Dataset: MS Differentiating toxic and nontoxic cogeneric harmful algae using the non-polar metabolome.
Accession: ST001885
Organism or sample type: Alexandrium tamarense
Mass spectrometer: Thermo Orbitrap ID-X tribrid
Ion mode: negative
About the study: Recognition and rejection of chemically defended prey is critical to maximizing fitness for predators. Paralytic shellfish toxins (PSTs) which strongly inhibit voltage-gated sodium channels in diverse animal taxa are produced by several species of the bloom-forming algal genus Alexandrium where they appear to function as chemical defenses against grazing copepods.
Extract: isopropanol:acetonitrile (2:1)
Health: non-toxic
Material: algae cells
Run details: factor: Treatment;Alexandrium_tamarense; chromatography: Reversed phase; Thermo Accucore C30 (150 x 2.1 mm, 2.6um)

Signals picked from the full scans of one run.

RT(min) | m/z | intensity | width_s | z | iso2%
2.79 | 1628.058 | 1.8e5 | 4 | - | -
2.79 | 273.187 | 1.6e5 | 4 | - | -
2.79 | 765.444 | 1.5e5 | 6 | - | -
2.79 | 798.911 | 1.5e5 | 3 | - | -
2.79 | 1567.901 | 1.4e5 | 5 | 1 | 55
2.79 | 1850.830 | 1.3e5 | 6 | - | -
2.80 | 839.459 | 3.5e5 | 3 | - | -
2.80 | 1141.617 | 2.0e5 | 2 | - | -
2.80 | 457.402 | 2.0e5 | 4 | - | -
2.80 | 851.564 | 1.8e5 | 8 | 1 | -
2.80 | 1645.918 | 1.4e5 | 5 | 1 | -
2.80 | 943.465 | 1.1e5 | 3 | - | -
2.80 | 698.521 | 1.1e5 | 4 | - | -
2.81 | 623.453 | 5.3e5 | 7 | 1 | -
2.81 | 800.533 | 4.9e5 | 3 | 1 | -
2.81 | 924.585 | 2.9e5 | 4 | - | -
2.81 | 766.451 | 2.3e5 | 4 | 1 | -
2.81 | 898.574 | 1.7e5 | 4 | - | -
2.81 | 156.066 | 1.4e5 | 21 | - | -
2.81 | 837.460 | 1.1e5 | 5 | - | -
2.81 | 174.956 | 8.2e4 | 8 | - | -
2.81 | 666.495 | 5.1e5 | 5 | 1 | -
2.81 | 877.588 | 3.6e5 | 7 | - | -
2.81 | 1013.548 | 2.0e5 | 3 | 1 | -
2.81 | 299.099 | 2.0e5 | 4 | - | -
2.81 | 689.463 | 1.8e5 | 5 | - | -
2.82 | 721.469 | 4.7e5 | 4 | 1 | -
2.82 | 961.606 | 4.7e5 | 3 | 1 | -
2.82 | 855.596 | 4.1e5 | 4 | 1 | -
2.82 | 683.474 | 1.8e5 | 5 | - | -
2.82 | 702.480 | 1.7e5 | 3 | - | -
2.82 | 667.422 | 1.5e5 | 2 | - | -
2.82 | 847.521 | 1.4e5 | 3 | - | -
2.82 | 720.456 | 1.2e5 | 4 | - | -
2.82 | 637.432 | 1.1e5 | 4 | - | -
2.83 | 715.418 | 4.8e5 | 3 | 1 | -
2.83 | 1771.033 | 3.1e5 | 3 | - | -
2.83 | 825.471 | 1.8e5 | 4 | - | -
2.83 | 869.611 | 1.2e5 | 2 | - | -
2.83 | 664.479 | 1.1e5 | 3 | - | -
2.83 | 673.407 | 8.7e4 | 2 | - | -
2.84 | 881.575 | 2.5e5 | 3 | 1 | -
2.84 | 1535.944 | 2.1e5 | 3 | - | -
2.84 | 695.391 | 1.4e5 | 3 | - | -
2.84 | 723.423 | 1.0e5 | 3 | - | -
2.85 | 1916.124 | 3.9e5 | 3 | - | -
2.85 | 788.486 | 3.8e5 | 4 | - | -
2.85 | 820.123 | 3.1e5 | 4 | - | -
2.85 | 641.417 | 2.1e5 | 4 | - | -
2.85 | 1569.964 | 2.0e5 | 2 | - | -
2.85 | 898.554 | 1.3e5 | 3 | - | -
2.86 | 1726.044 | 4.4e5 | 3 | 1 | -
2.86 | 173.436 | 3.8e5 | 4 | - | -
2.86 | 727.454 | 3.2e5 | 4 | - | -
2.86 | 806.916 | 3.2e5 | 5 | - | -
2.86 | 768.466 | 2.2e5 | 6 | - | -
2.86 | 807.908 | 2.0e5 | 3 | - | -
2.86 | 1918.132 | 1.9e5 | 4 | - | -
2.86 | 821.138 | 1.7e5 | 4 | - | -
2.86 | 910.496 | 1.7e5 | 5 | - | -
2.86 | 203.497 | 1.6e5 | 4 | - | -
2.86 | 1840.034 | 1.1e5 | 6 | - | -
2.87 | 1535.956 | 4.5e5 | 4 | 1 | 46
2.87 | 868.486 | 3.8e5 | 3 | - | -
2.87 | 911.586 | 2.8e5 | 6 | 1 | -
2.87 | 839.564 | 2.3e5 | 6 | - | -
2.87 | 957.542 | 1.6e5 | 6 | - | -
2.87 | 913.474 | 1.5e5 | 6 | - | -
2.87 | 800.880 | 1.5e5 | 4 | - | -
2.87 | 275.202 | 1.4e5 | 5 | - | -
2.88 | 925.463 | 2.9e5 | 6 | 1 | -
2.88 | 505.333 | 1.3e5 | 7 | - | -
2.89 | 723.436 | 3.2e5 | 6 | 1 | -
2.89 | 1917.129 | 2.9e5 | 4 | - | -
2.89 | 1117.542 | 1.7e5 | 7 | - | -
2.89 | 728.458 | 1.6e5 | 6 | - | -
2.89 | 826.377 | 1.3e5 | 4 | - | -
2.89 | 459.327 | 1.3e5 | 4 | - | -
2.90 | 911.499 | 5.4e5 | 4 | 1 | -
2.90 | 580.339 | 3.9e5 | 4 | 1 | -
2.90 | 665.381 | 2.9e5 | 2 | - | -
2.90 | 844.512 | 2.3e5 | 2 | - | -
2.90 | 869.489 | 2.2e5 | 7 | - | -
2.90 | 945.480 | 1.9e5 | 6 | - | -
2.90 | 861.481 | 1.8e5 | 3 | - | -
2.90 | 1571.933 | 1.8e5 | 6 | - | -
2.90 | 963.471 | 1.7e5 | 6 | - | -
2.91 | 761.488 | 5.2e5 | 4 | 1 | 46
2.91 | 833.484 | 2.7e5 | 3 | 1 | -
2.91 | 590.446 | 2.1e5 | 7 | - | -
2.91 | 841.474 | 2.1e5 | 3 | 1 | -
2.91 | 724.501 | 1.8e5 | 5 | - | -
2.91 | 783.506 | 1.5e5 | 3 | - | -
2.91 | 663.365 | 1.3e5 | 4 | - | -
2.91 | 680.474 | 1.3e5 | 4 | - | -
2.91 | 839.476 | 1.3e5 | 3 | - | -
2.92 | 1027.564 | 5.5e5 | 4 | 1 | -
2.92 | 637.386 | 5.2e5 | 4 | 1 | -
2.92 | 950.600 | 4.1e5 | 3 | 1 | -
2.92 | 679.396 | 4.0e5 | 3 | 1 | -
